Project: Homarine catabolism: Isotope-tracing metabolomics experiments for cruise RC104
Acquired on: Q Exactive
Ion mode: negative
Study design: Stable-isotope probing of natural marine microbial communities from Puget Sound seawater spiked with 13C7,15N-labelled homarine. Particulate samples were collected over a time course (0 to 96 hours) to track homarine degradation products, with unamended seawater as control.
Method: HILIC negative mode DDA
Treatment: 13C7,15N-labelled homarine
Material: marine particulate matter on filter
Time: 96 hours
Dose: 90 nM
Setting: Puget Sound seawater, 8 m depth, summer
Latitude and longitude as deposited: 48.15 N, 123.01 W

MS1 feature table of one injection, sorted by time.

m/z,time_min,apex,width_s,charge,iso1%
121.0282,13.42,6.1e4,11,-,-
175.0238,13.42,3.8e4,22,-,-
156.9420,13.44,8.4e4,114,-,-
61.0171,13.44,6.6e4,12,-,-
141.0002,13.44,6.6e4,58,-,-
172.0618,13.44,2.7e4,26,-,-
173.0459,13.44,1.8e4,37,-,-
95.0601,13.44,1.5e4,10,-,-
201.0772,13.44,1.3e4,8,-,-
146.0447,13.49,8.6e4,60,-,-
346.0554,13.49,2.2e4,33,-,-
94.0284,13.49,1.9e4,22,-,-
302.1467,13.49,1.4e4,15,-,-
145.0508,13.51,5.8e4,5,-,-
347.0394,13.51,5.7e4,40,-,-
93.0081,13.51,3.0e4,10,-,-
212.1325,13.51,2.7e4,17,-,-
119.0238,13.51,2.1e4,9,-,-
99.0074,13.51,2.0e4,28,-,-
164.9384,13.53,3.4e4,53,-,-
212.0183,13.55,3.3e4,24,-,-
61.0255,13.55,1.6e4,56,-,-
163.0237,13.55,1.5e4,32,-,-
212.1234,13.57,1.7e4,37,-,-
161.0448,13.57,1.6e4,34,-,-
136.9782,13.57,1.5e4,18,-,-
181.0133,13.57,1.4e4,27,-,-
124.0156,13.59,5.1e4,29,-,-
94.9629,13.59,5.0e4,82,-,-
61.0004,13.61,1.1e5,14,-,-
503.1613,13.61,1.9e4,24,-,-
76.9967,13.61,1.5e4,78,-,-
221.1538,13.61,1.5e4,29,-,-
120.0554,13.63,1.1e5,8,-,-
122.0347,13.63,8.5e4,8,-,-
130.0398,13.63,7.8e4,8,-,-
148.0505,13.63,7.4e4,12,-,-
163.0615,13.63,7.3e4,5,-,-
134.0347,13.63,7.0e4,12,-,-
131.0351,13.63,6.9e4,8,-,-
